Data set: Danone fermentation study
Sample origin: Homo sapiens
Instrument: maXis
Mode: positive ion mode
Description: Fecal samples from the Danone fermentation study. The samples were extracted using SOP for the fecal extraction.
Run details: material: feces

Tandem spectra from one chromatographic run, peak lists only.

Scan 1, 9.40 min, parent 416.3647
[150.0675 11]  [151.0750 54]  [152.0800 8]  [177.0907 5]  [191.1066 12]  [205.1206 3]  [416.3646 100]

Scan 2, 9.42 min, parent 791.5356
[99.0788 13]  [115.0737 7]  [157.1231 9]  [227.1990 11]  [235.1387 7]  [261.7070 11]  [264.1820 18]  [293.7023 6]  [310.2939 7]  [366.1487 6]  [447.3265 6]  [608.5636 6]  [787.5550 11]  [788.5521 14]  [788.8900 7]  [789.0541 27]  [789.5549 18]  [791.5335 100]

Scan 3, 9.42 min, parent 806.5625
[117.0945 5]  [157.1204 16]  [175.1312 8]  [186.1242 5]  [273.1539 6]  [302.7071 5]  [469.3336 5]  [635.4672 7]  [802.5156 9]  [802.5571 9]  [802.6049 32]  [802.8680 5]  [803.2013 5]  [803.6056 23]  [804.0823 32]  [804.4801 8]  [804.5759 27]  [806.5578 100]

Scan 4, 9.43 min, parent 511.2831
[89.0603 6]  [90.9978 5]  [135.1146 5]  [142.9381 100]  [144.9348 13]  [160.9490 19]  [189.1842 6]  [219.0963 5]  [226.2143 5]  [254.2460 7]  [271.2697 8]  [386.7421 6]  [426.7037 7]  [476.4823 5]  [494.4946 5]  [494.5349 5]  [509.3815 5]  [511.2755 13]

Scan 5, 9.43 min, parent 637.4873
[81.0295 14]  [87.0454 13]  [175.1426 14]  [207.1232 18]  [337.2728 12]  [339.2910 21]  [355.2561 17]  [357.2815 49]  [358.2797 12]  [411.3141 13]  [411.3606 100]  [412.3691 49]  [601.5182 20]  [619.5358 11]  [634.4646 12]  [634.5198 11]  [635.4526 21]  [635.5368 76]

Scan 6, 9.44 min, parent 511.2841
[87.0460 4]  [142.9388 100]  [172.0609 6]  [494.4938 6]  [509.4437 5]  [511.2848 20]

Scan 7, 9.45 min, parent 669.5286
[137.1324 3]  [181.1191 4]  [228.2033 3]  [263.2025 2]  [316.2040 3]  [353.4045 3]  [386.2992 2]  [429.0942 2]  [579.2628 3]  [609.7795 3]  [652.5701 3]  [654.5673 4]  [666.4409 5]  [666.4888 4]  [667.1022 5]  [667.4604 4]  [667.5291 7]  [669.5262 100]

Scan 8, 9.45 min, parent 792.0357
[81.0310 7]  [87.0447 17]  [99.0811 19]  [157.1236 16]  [175.1311 8]  [206.1381 11]  [215.1728 7]  [227.2013 29]  [235.1596 12]  [293.2095 6]  [363.2013 6]  [747.5083 7]  [768.5274 10]  [788.5364 8]  [789.0574 32]  [789.5536 32]  [790.0680 8]  [792.0364 100]

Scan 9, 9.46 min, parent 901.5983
[87.0445 27]  [99.0796 4]  [199.1481 3]  [452.7827 4]  [589.4520 9]  [621.4239 6]  [841.9048 4]  [878.5990 5]  [879.0869 9]  [879.1525 3]  [879.6052 6]  [898.6672 4]  [898.9677 3]  [899.1174 22]  [899.5164 3]  [899.6239 47]  [899.9533 4]  [901.5983 100]

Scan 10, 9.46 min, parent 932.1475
[101.0942 3]  [117.0903 4]  [175.1296 6]  [302.2087 4]  [589.4302 3]  [589.4548 4]  [647.4436 3]  [880.2893 4]  [880.6211 3]  [880.9417 5]  [928.1442 5]  [928.6414 3]  [929.1789 25]  [929.6712 18]  [930.1798 9]  [930.5494 3]  [930.6340 26]  [932.1514 100]

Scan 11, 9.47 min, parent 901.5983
[87.0432 22]  [117.0895 3]  [145.0843 5]  [203.1254 4]  [233.1766 2]  [429.2655 2]  [590.4397 2]  [707.4667 2]  [878.5989 10]  [879.0966 14]  [879.6041 4]  [898.6090 3]  [898.6729 3]  [898.9462 3]  [899.1124 21]  [899.6249 35]  [900.0242 2]  [901.5991 100]

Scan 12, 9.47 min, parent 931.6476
[101.0954 2]  [175.1319 4]  [244.1661 2]  [291.2118 3]  [503.3264 3]  [563.3718 3]  [589.4517 5]  [737.5005 4]  [767.6355 2]  [796.5572 2]  [844.0684 2]  [912.6232 2]  [928.1541 5]  [928.6251 3]  [928.7576 2]  [929.1694 17]  [929.6709 23]  [931.6473 100]

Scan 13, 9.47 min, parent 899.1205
[87.0433 56]  [117.0916 30]  [145.0839 11]  [175.1278 12]  [203.1249 13]  [229.1420 8]  [341.1985 12]  [473.2771 9]  [679.4526 10]  [707.4440 9]  [815.5375 9]  [842.2620 10]  [878.6018 55]  [879.0970 49]  [879.5963 21]  [896.6427 13]  [897.1486 13]  [899.1229 100]

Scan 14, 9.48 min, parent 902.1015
[87.0435 8]  [99.0795 2]  [200.1206 2]  [203.1307 3]  [258.1669 2]  [287.1819 2]  [291.2182 2]  [591.3854 2]  [878.5954 12]  [879.1045 6]  [879.5930 4]  [898.9429 2]  [899.1245 26]  [899.2883 3]  [899.6210 30]  [899.9343 2]  [900.1259 19]  [902.1015 100]

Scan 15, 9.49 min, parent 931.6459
[81.0324 2]  [117.0917 4]  [175.1353 2]  [186.1241 2]  [389.2393 2]  [389.2805 2]  [447.2837 2]  [487.3166 2]  [505.3412 2]  [621.4133 3]  [679.4820 2]  [880.2784 2]  [927.1868 2]  [928.1521 2]  [928.6571 3]  [929.1658 13]  [929.6661 12]  [931.6468 100]

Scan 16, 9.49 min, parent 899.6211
[87.0439 34]  [99.0795 12]  [117.0904 9]  [203.1266 9]  [820.5729 11]  [841.5739 7]  [842.2557 7]  [842.6057 7]  [878.5989 24]  [879.0952 31]  [879.5980 15]  [880.0959 10]  [880.6005 8]  [896.6576 14]  [897.1382 9]  [897.6252 8]  [897.9586 8]  [899.6238 100]

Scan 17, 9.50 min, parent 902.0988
[87.0427 12]  [101.0950 2]  [117.0900 2]  [203.1244 3]  [429.2834 2]  [736.5397 3]  [878.5997 6]  [879.0975 7]  [879.5923 3]  [880.0939 2]  [898.1584 2]  [899.1207 26]  [899.5425 2]  [899.6226 28]  [899.7213 2]  [900.1263 22]  [900.3050 2]  [902.1011 100]

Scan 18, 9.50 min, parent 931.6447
[81.0316 3]  [117.0920 4]  [175.1345 3]  [233.1759 2]  [389.2527 2]  [563.3763 3]  [622.4136 2]  [680.4717 2]  [737.4940 2]  [880.6169 2]  [927.6586 2]  [928.1237 2]  [928.1706 4]  [928.6739 2]  [929.1656 10]  [929.6696 23]  [930.0920 2]  [931.6428 100]

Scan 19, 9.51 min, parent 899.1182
[87.0434 60]  [145.0869 9]  [203.1288 23]  [233.1773 8]  [313.1967 9]  [736.5468 14]  [820.5736 10]  [841.9061 8]  [842.2502 11]  [849.5726 15]  [878.5974 50]  [879.0895 33]  [879.6095 27]  [880.1060 21]  [894.6739 11]  [896.6354 11]  [897.1372 24]  [899.1274 100]

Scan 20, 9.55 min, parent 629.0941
[117.0908 6]  [157.1037 3]  [186.1260 5]  [233.1768 4]  [244.1597 3]  [317.1685 14]  [318.1765 5]  [409.2648 3]  [505.3384 3]  [621.4138 4]  [625.4539 5]  [625.5003 38]  [626.4438 3]  [626.5024 19]  [627.1141 4]  [627.4673 4]  [627.5037 5]  [629.0956 100]

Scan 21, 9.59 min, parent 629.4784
[87.0421 5]  [99.0798 6]  [175.1382 8]  [206.1435 4]  [247.8295 8]  [317.1734 100]  [318.1736 26]  [421.9592 4]  [505.3273 5]  [585.3983 4]  [621.4258 5]  [625.5128 8]  [626.3538 6]  [626.5042 42]  [627.4636 15]  [627.5073 8]  [629.4749 89]

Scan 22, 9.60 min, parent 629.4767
[117.0904 22]  [175.1353 8]  [186.1217 7]  [200.1270 8]  [215.1539 8]  [267.1857 8]  [273.1806 6]  [317.1730 83]  [318.1745 27]  [331.2108 7]  [345.2051 11]  [621.4211 8]  [625.4984 11]  [626.3938 13]  [626.5057 72]  [627.4642 28]  [627.5104 28]  [629.4765 100]

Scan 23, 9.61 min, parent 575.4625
[80.9618 4]  [108.0853 4]  [143.1080 6]  [227.1769 8]  [227.1997 12]  [228.2029 6]  [261.1143 6]  [275.2774 3]  [291.1965 6]  [295.1988 3]  [305.2004 4]  [306.7853 3]  [319.2231 22]  [337.1088 6]  [573.3690 12]  [573.4222 15]  [573.5287 6]  [575.4653 100]

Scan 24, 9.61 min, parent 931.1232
[87.0438 15]  [117.0931 6]  [313.1964 5]  [389.2510 6]  [505.3421 7]  [563.3691 6]  [679.4565 6]  [737.4990 9]  [795.5372 6]  [907.6158 8]  [908.1276 11]  [908.6239 11]  [926.6774 6]  [927.6889 6]  [928.1487 23]  [928.6424 26]  [929.1622 40]  [931.1236 100]

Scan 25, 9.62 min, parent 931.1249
[81.0294 3]  [87.0437 10]  [117.0887 3]  [186.1234 3]  [203.1295 3]  [621.4180 6]  [679.4615 5]  [737.5090 6]  [795.5490 7]  [853.5933 4]  [907.6133 7]  [908.1108 6]  [908.6199 6]  [927.6816 4]  [928.1480 14]  [928.6439 20]  [929.1603 29]  [931.1249 100]

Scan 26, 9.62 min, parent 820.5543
[101.0736 7]  [157.1228 23]  [206.1398 11]  [215.1619 7]  [264.1794 7]  [322.2297 8]  [651.4933 6]  [764.2036 7]  [764.5196 6]  [765.1885 7]  [797.5476 6]  [816.6036 15]  [817.0687 6]  [817.5184 7]  [817.6282 13]  [818.0695 19]  [818.5814 32]  [820.5557 100]

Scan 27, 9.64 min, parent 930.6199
[87.0434 16]  [258.1633 2]  [261.1756 2]  [417.2469 3]  [679.4615 3]  [737.5001 2]  [878.5901 2]  [907.6207 6]  [908.1135 8]  [908.6168 5]  [909.1226 2]  [927.1636 2]  [927.6113 2]  [927.6694 3]  [928.1433 24]  [928.6467 23]  [929.0598 2]  [930.6197 100]

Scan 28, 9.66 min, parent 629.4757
[81.0297 4]  [87.0432 10]  [117.0925 5]  [175.1326 4]  [186.1233 5]  [315.1522 4]  [317.1728 80]  [318.1748 12]  [563.3839 4]  [625.4857 5]  [626.4083 5]  [626.4985 20]  [627.5027 7]  [629.4740 100]

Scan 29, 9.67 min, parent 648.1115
[117.0938 8]  [175.1308 6]  [215.1457 9]  [231.1438 4]  [236.9481 4]  [331.2068 4]  [337.0642 7]  [337.1032 99]  [338.1037 17]  [361.2429 5]  [389.2508 5]  [438.2848 6]  [516.8447 6]  [599.6358 4]  [645.4588 11]  [645.4940 15]  [646.4336 12]  [648.1047 100]

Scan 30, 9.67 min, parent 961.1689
[87.0423 6]  [175.1324 6]  [177.1444 3]  [505.3246 4]  [649.4308 3]  [737.4901 3]  [792.5966 10]  [793.6070 4]  [794.5958 3]  [956.9960 3]  [957.6547 9]  [957.9710 3]  [958.1982 10]  [958.6749 14]  [958.7628 4]  [959.1898 8]  [959.6589 26]  [961.1682 100]

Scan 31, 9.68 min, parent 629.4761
[87.0460 12]  [99.0827 4]  [101.0962 7]  [117.0903 11]  [204.1548 5]  [257.1826 5]  [267.1821 7]  [291.2173 5]  [307.2110 6]  [317.1735 93]  [318.1758 15]  [345.2040 5]  [515.3186 6]  [626.5134 26]  [626.7594 7]  [627.4389 6]  [627.5021 7]  [629.4763 100]

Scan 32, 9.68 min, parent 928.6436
[81.0300 7]  [87.0441 65]  [117.0916 6]  [145.0843 8]  [233.1745 6]  [823.5232 7]  [844.5620 7]  [878.5883 7]  [879.0910 7]  [884.6174 6]  [887.1160 6]  [907.6132 39]  [908.1112 29]  [908.6209 16]  [925.6679 22]  [926.1645 13]  [926.6772 13]  [928.6418 100]

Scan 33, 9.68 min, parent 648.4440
[101.0690 8]  [117.0910 25]  [175.1350 4]  [186.1270 6]  [215.1427 5]  [233.1745 4]  [247.8219 4]  [273.1843 6]  [302.2028 4]  [337.1048 69]  [338.1096 9]  [361.2394 4]  [621.4218 6]  [645.4801 8]  [646.4340 8]  [646.4720 5]  [646.9376 5]  [648.4412 100]

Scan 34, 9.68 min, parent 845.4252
[677.5121 100]  [678.5151 55]  [679.5202 15]  [841.5687 10]  [841.9141 15]  [842.2531 13]  [842.5919 6]  [843.5613 22]  [845.4307 6]

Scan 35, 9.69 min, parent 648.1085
[81.0308 7]  [101.0700 5]  [117.0891 6]  [175.1304 4]  [186.1278 5]  [215.1461 7]  [233.1731 8]  [247.8311 6]  [267.1775 5]  [286.8618 4]  [337.1066 41]  [338.1052 8]  [380.7543 5]  [608.4236 10]  [609.4183 5]  [645.4883 8]  [646.4409 6]  [648.1091 100]

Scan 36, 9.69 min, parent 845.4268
[87.0441 5]  [397.2718 4]  [677.4386 7]  [677.5140 100]  [678.5135 52]  [679.5198 18]  [680.5129 6]  [681.5377 7]  [682.5490 5]  [841.2350 5]  [841.5889 14]  [841.9200 17]  [842.2516 23]  [842.5980 13]  [842.9083 7]  [843.2559 8]  [843.5590 23]  [845.4278 6]

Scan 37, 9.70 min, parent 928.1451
[87.0439 47]  [99.0817 10]  [117.0894 15]  [175.1328 9]  [258.1617 9]  [341.1966 7]  [475.2850 8]  [573.3699 8]  [610.4318 8]  [765.4857 8]  [907.6229 43]  [908.1250 39]  [908.6149 37]  [924.6305 9]  [924.6995 8]  [925.6564 25]  [926.1627 17]  [928.1486 100]

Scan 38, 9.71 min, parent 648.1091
[81.0299 7]  [101.0717 5]  [101.0973 3]  [117.0901 6]  [157.1241 3]  [175.1312 9]  [186.1250 11]  [244.1683 3]  [305.8757 5]  [306.2061 5]  [337.1053 38]  [338.1115 5]  [383.2719 3]  [389.2546 4]  [608.4252 7]  [645.4992 6]  [646.4426 5]  [648.1072 100]

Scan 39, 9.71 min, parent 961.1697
[87.0432 2]  [117.0892 3]  [175.1360 3]  [447.2967 2]  [505.3354 2]  [563.3726 2]  [621.4099 2]  [679.4645 2]  [793.5067 2]  [795.5467 2]  [950.1705 1]  [957.3093 1]  [957.6707 5]  [958.1919 13]  [958.6933 17]  [959.1938 13]  [959.6616 18]  [961.1652 100]

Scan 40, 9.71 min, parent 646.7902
[99.0788 17]  [117.0915 23]  [175.1341 30]  [186.1248 25]  [233.1733 22]  [244.1596 22]  [247.8235 30]  [273.1881 21]  [286.8589 17]  [325.2211 21]  [337.1030 100]  [380.2363 16]  [447.2932 22]  [505.3401 19]  [563.3724 17]  [608.4198 31]  [621.4219 31]  [646.7948 24]

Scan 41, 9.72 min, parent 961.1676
[117.0913 4]  [157.1203 2]  [255.2358 1]  [447.2957 2]  [563.3791 2]  [621.4168 3]  [679.4611 3]  [737.5217 1]  [911.6291 2]  [956.7352 1]  [957.1987 2]  [957.6765 3]  [958.1817 13]  [958.6946 15]  [959.1866 9]  [959.4124 1]  [959.6556 15]  [961.1681 100]

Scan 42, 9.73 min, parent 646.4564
[81.0295 17]  [117.0909 62]  [175.1259 17]  [186.1235 35]  [215.1452 31]  [267.1754 26]  [286.8581 20]  [302.2091 27]  [306.2047 22]  [337.1032 100]  [409.2636 27]  [447.2921 33]  [448.2931 17]  [496.3317 23]  [563.3808 17]  [621.4136 18]  [643.4805 27]  [646.4626 22]

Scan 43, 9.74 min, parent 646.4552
[117.0923 76]  [175.1348 37]  [186.1259 28]  [215.1422 27]  [233.1803 34]  [244.1649 41]  [247.8297 36]  [267.1812 58]  [273.1854 33]  [305.8798 28]  [337.1056 100]  [344.9002 33]  [409.2668 31]  [438.2804 32]  [447.2926 31]  [505.3270 22]  [564.3694 27]  [643.4960 55]

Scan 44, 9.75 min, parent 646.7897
[99.0788 15]  [117.0885 38]  [157.1227 12]  [175.1300 19]  [186.1237 23]  [215.1429 15]  [233.1729 13]  [247.8310 29]  [267.1772 24]  [273.1892 16]  [302.2080 17]  [305.8749 29]  [331.2256 18]  [337.1032 100]  [389.2484 14]  [447.2925 27]  [563.3713 27]  [621.4119 18]

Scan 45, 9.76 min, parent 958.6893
[87.0432 14]  [99.0802 13]  [117.0913 16]  [157.1232 18]  [175.1328 14]  [186.1235 11]  [389.2574 13]  [505.3321 22]  [737.4958 14]  [738.5098 11]  [795.5500 12]  [937.1297 12]  [955.1799 14]  [955.7037 15]  [956.2016 11]  [956.7108 15]  [957.1787 16]  [958.6894 100]

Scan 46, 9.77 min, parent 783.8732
[87.0423 5]  [115.0734 4]  [117.0912 5]  [157.1041 4]  [186.1225 5]  [233.1734 4]  [383.2545 4]  [389.2615 7]  [438.2946 5]  [563.3743 4]  [621.4276 4]  [679.4694 4]  [737.5002 4]  [780.5706 5]  [781.5480 11]  [781.8846 12]  [782.2177 20]  [783.8712 100]

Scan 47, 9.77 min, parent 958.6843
[87.0427 29]  [99.0754 16]  [117.0903 37]  [175.1293 18]  [371.2414 16]  [505.3365 14]  [563.3734 17]  [621.4174 23]  [679.4518 19]  [737.4998 27]  [796.5466 19]  [853.5693 15]  [911.6172 15]  [937.1276 16]  [955.6628 16]  [956.2060 17]  [957.1668 38]  [958.6881 100]

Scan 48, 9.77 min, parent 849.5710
[157.1195 9]  [215.1633 4]  [677.5123 26]  [678.5176 24]  [679.5201 17]  [681.5468 13]  [682.5434 7]  [683.5367 4]  [793.5444 5]  [805.5278 4]  [826.5633 12]  [827.5695 6]  [845.5743 5]  [846.5720 4]  [846.6173 5]  [847.0964 21]  [847.5964 35]  [849.5772 100]

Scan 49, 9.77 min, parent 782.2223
[81.0326 29]  [87.0432 62]  [117.0905 28]  [175.1330 21]  [186.1235 21]  [233.1725 31]  [313.1953 19]  [342.2168 24]  [409.2729 21]  [496.3348 37]  [554.3829 21]  [563.3826 25]  [612.4128 22]  [776.8902 30]  [779.5207 46]  [779.6079 20]  [780.5615 38]  [782.2221 100]

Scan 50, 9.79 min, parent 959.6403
[87.0429 13]  [117.0911 7]  [175.1338 9]  [233.1719 7]  [447.2928 8]  [505.3336 6]  [563.3727 9]  [621.4194 9]  [679.4577 7]  [737.5085 6]  [738.5032 6]  [795.5325 8]  [911.6259 6]  [936.6375 10]  [937.1276 8]  [957.1614 28]  [957.6663 36]  [959.6429 100]

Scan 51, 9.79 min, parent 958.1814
[87.0423 34]  [99.0794 23]  [117.0906 24]  [389.2516 26]  [447.2944 16]  [505.3325 19]  [563.3784 30]  [621.4177 33]  [679.4577 28]  [737.5067 17]  [853.5943 17]  [911.6249 15]  [936.6357 17]  [937.1275 20]  [937.6340 15]  [954.6890 18]  [955.7136 15]  [958.1868 100]

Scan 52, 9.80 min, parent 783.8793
[87.0450 8]  [99.0801 5]  [175.1314 3]  [255.2307 3]  [467.8133 4]  [496.8305 4]  [525.3484 4]  [621.4113 4]  [679.4667 4]  [680.4573 4]  [737.5173 4]  [780.5086 3]  [780.5880 5]  [781.2017 4]  [781.5465 6]  [781.8846 9]  [782.2239 17]  [783.8766 100]

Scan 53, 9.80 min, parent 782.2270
[87.0449 30]  [99.0819 33]  [115.0750 24]  [157.1213 37]  [175.1342 26]  [187.0385 26]  [255.2293 24]  [267.1817 29]  [380.2486 26]  [447.2946 24]  [467.3122 28]  [525.3506 32]  [679.4550 25]  [737.5032 26]  [778.5655 28]  [779.5083 25]  [779.5880 24]  [782.2215 100]

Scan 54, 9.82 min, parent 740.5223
[87.0454 16]  [117.0978 15]  [255.2403 12]  [345.1996 16]  [406.3407 14]  [419.2525 13]  [460.2795 54]  [461.2851 20]  [673.4974 16]  [690.4589 12]  [691.4554 15]  [699.5012 19]  [736.4428 14]  [736.5887 12]  [737.5036 33]  [737.5643 29]  [738.5065 33]  [740.5240 100]

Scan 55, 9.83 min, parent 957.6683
[87.0435 72]  [115.0739 11]  [203.1305 16]  [505.3329 18]  [533.3304 13]  [621.4159 17]  [679.4616 18]  [737.5020 19]  [795.5425 15]  [853.5906 18]  [936.6467 35]  [937.1365 67]  [937.6422 18]  [953.6715 12]  [954.6531 25]  [955.1723 14]  [955.6931 17]  [957.6669 100]

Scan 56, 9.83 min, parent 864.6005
[87.0446 8]  [101.0698 9]  [157.1203 15]  [255.2313 6]  [698.6120 7]  [699.4755 6]  [860.2370 6]  [860.5786 26]  [860.9071 15]  [861.2450 15]  [861.5729 11]  [861.6046 12]  [861.9225 7]  [861.9564 9]  [862.1119 12]  [862.2525 7]  [862.6284 17]  [864.5937 100]

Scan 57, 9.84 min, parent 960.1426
[87.0440 8]  [99.0790 3]  [389.2473 2]  [563.3728 2]  [621.4136 2]  [679.4635 3]  [737.4957 2]  [936.6392 6]  [937.1385 7]  [937.6380 4]  [955.6936 2]  [956.2079 2]  [957.1606 18]  [957.6706 21]  [958.1768 20]  [958.3041 2]  [958.5954 3]  [960.1424 100]

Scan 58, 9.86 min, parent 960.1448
[81.0301 2]  [87.0446 8]  [99.0799 2]  [203.1260 2]  [233.1722 2]  [563.3760 2]  [621.4179 2]  [737.5042 2]  [795.5581 2]  [936.6403 6]  [937.1374 6]  [937.6436 6]  [938.1378 2]  [956.9767 2]  [957.1612 20]  [957.6687 22]  [958.1718 18]  [960.1423 100]

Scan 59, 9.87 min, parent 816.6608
[262.2549 30]  [280.2652 25]  [298.2776 18]  [356.3568 15]  [636.5928 43]  [637.5953 27]  [651.5008 31]  [652.5035 19]  [654.5162 14]  [654.6008 100]  [655.6070 57]  [699.4958 14]  [813.0859 20]  [813.5974 32]  [814.5418 96]  [814.6496 17]  [814.9395 12]  [815.0409 83]

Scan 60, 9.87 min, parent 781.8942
[81.0304 24]  [117.0923 19]  [157.1220 18]  [255.2304 25]  [305.8705 18]  [383.2632 21]  [438.2914 19]  [438.7895 17]  [447.2957 35]  [467.3130 23]  [496.3321 18]  [505.3353 28]  [525.3550 23]  [737.4990 33]  [778.5453 20]  [779.5132 27]  [779.5719 24]  [781.8913 100]

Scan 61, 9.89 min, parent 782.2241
[99.0813 26]  [157.1208 22]  [175.1333 33]  [255.2339 32]  [389.2486 24]  [409.2641 27]  [447.2910 23]  [467.8095 21]  [496.3316 38]  [496.8325 23]  [554.3691 49]  [563.3816 19]  [612.9150 32]  [621.4230 21]  [737.5079 26]  [780.5404 26]  [780.6661 32]  [782.2250 100]

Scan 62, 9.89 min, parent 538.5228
[179.1089 6]  [252.2673 10]  [264.2697 100]  [265.2697 15]  [281.2939 6]  [282.2803 34]  [299.3043 5]  [502.4886 8]  [520.4326 5]  [520.5079 40]  [521.5132 52]  [522.4993 5]  [523.5296 4]  [536.6215 9]

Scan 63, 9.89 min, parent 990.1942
[117.0942 4]  [175.1346 4]  [186.1235 4]  [207.1290 4]  [233.1743 5]  [314.1992 4]  [337.1027 8]  [621.4288 3]  [795.5403 4]  [823.5439 4]  [855.5920 3]  [965.6719 4]  [986.7137 14]  [987.2046 23]  [987.7118 9]  [988.2191 10]  [988.6802 33]  [990.1974 100]

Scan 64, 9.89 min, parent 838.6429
[87.0422 9]  [101.0699 8]  [117.0927 5]  [233.1752 8]  [343.2245 7]  [383.2672 7]  [417.2431 6]  [555.3481 6]  [677.5148 22]  [783.5430 33]  [783.8805 29]  [784.2164 35]  [784.5547 7]  [835.5859 6]  [836.0923 8]  [836.5800 14]  [836.6486 7]  [838.6428 100]

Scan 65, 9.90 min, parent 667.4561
[81.0297 4]  [87.0441 4]  [99.0801 5]  [117.0914 8]  [175.1352 4]  [186.1264 6]  [247.8349 6]  [305.8706 5]  [325.2199 4]  [331.2274 4]  [448.2876 3]  [660.4571 4]  [665.1210 3]  [665.3620 3]  [665.5399 3]  [665.5975 3]  [665.8004 4]  [667.4557 100]

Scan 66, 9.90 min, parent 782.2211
[87.0436 23]  [99.0822 26]  [117.0927 16]  [175.1319 18]  [255.2337 29]  [302.2100 19]  [325.2169 20]  [447.2948 23]  [467.3106 19]  [505.3314 17]  [525.3431 21]  [583.3879 17]  [621.4269 21]  [679.4670 26]  [737.4995 19]  [779.5168 21]  [780.5407 15]  [782.2202 100]

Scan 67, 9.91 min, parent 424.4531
[88.0758 2]  [90.9780 2]  [134.9843 3]  [158.9988 2]  [184.2064 3]  [200.2023 3]  [210.0451 2]  [215.0259 2]  [228.2285 2]  [290.1765 2]  [337.1761 2]  [352.6766 2]  [360.2337 2]  [377.2058 2]  [383.2336 2]  [383.3218 2]  [407.9286 2]  [424.4541 100]

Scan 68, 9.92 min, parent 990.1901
[175.1268 3]  [337.1012 2]  [447.2743 2]  [621.4247 3]  [653.5246 2]  [679.4664 2]  [795.5416 2]  [953.6119 2]  [966.1488 3]  [981.9130 2]  [986.1812 3]  [986.2219 3]  [986.6871 5]  [987.2050 13]  [987.7043 18]  [988.2214 6]  [988.6701 20]  [990.1873 100]

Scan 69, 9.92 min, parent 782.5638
[81.0307 25]  [99.0804 34]  [117.0923 39]  [157.1228 25]  [255.2317 26]  [305.8761 24]  [325.2184 26]  [371.2418 38]  [409.2679 38]  [409.7649 27]  [467.3116 51]  [467.8124 25]  [496.3303 39]  [505.3352 29]  [525.3426 41]  [679.4714 31]  [779.5941 28]  [782.5540 100]

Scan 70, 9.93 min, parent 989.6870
[87.0424 3]  [117.0906 2]  [175.1308 2]  [233.1738 2]  [337.1021 3]  [447.3000 4]  [505.3324 3]  [795.5399 3]  [854.6075 2]  [966.6714 2]  [969.6895 2]  [986.1911 3]  [986.2521 2]  [986.6919 6]  [987.2041 12]  [987.7057 13]  [988.1588 8]  [989.6866 100]

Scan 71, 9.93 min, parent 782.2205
[87.0453 22]  [255.2304 29]  [389.2572 24]  [438.2874 33]  [447.2933 20]  [496.3248 23]  [505.3375 21]  [554.3740 29]  [563.3763 24]  [621.4214 30]  [679.4543 22]  [737.5032 31]  [778.5361 23]  [779.5095 39]  [779.5652 20]  [780.5666 23]  [780.6426 33]  [782.2247 100]

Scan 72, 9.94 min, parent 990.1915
[87.0418 4]  [117.0888 3]  [233.1737 3]  [337.1034 2]  [445.2796 2]  [447.3012 2]  [621.4168 4]  [795.5356 3]  [965.6551 2]  [986.2037 3]  [986.7062 4]  [987.2027 21]  [987.3975 2]  [987.6313 3]  [987.7108 15]  [988.2106 7]  [988.6685 28]  [990.1888 100]

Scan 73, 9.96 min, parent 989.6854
[87.0450 2]  [99.0813 3]  [117.0904 3]  [233.1722 1]  [505.3358 2]  [621.4186 2]  [679.4553 2]  [737.5046 2]  [853.5823 2]  [965.6612 2]  [966.1542 2]  [967.1577 1]  [986.1849 7]  [986.6891 12]  [987.2063 22]  [987.7157 12]  [988.1356 2]  [989.6843 100]

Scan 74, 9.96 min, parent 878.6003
[81.0310 5]  [99.0795 4]  [157.1235 5]  [525.3525 6]  [527.3553 5]  [711.5582 7]  [855.5980 10]  [856.1096 6]  [857.0955 8]  [874.0920 4]  [874.1510 6]  [874.6074 7]  [874.6850 5]  [875.6025 10]  [875.7173 7]  [876.1219 12]  [876.6138 17]  [878.5956 100]
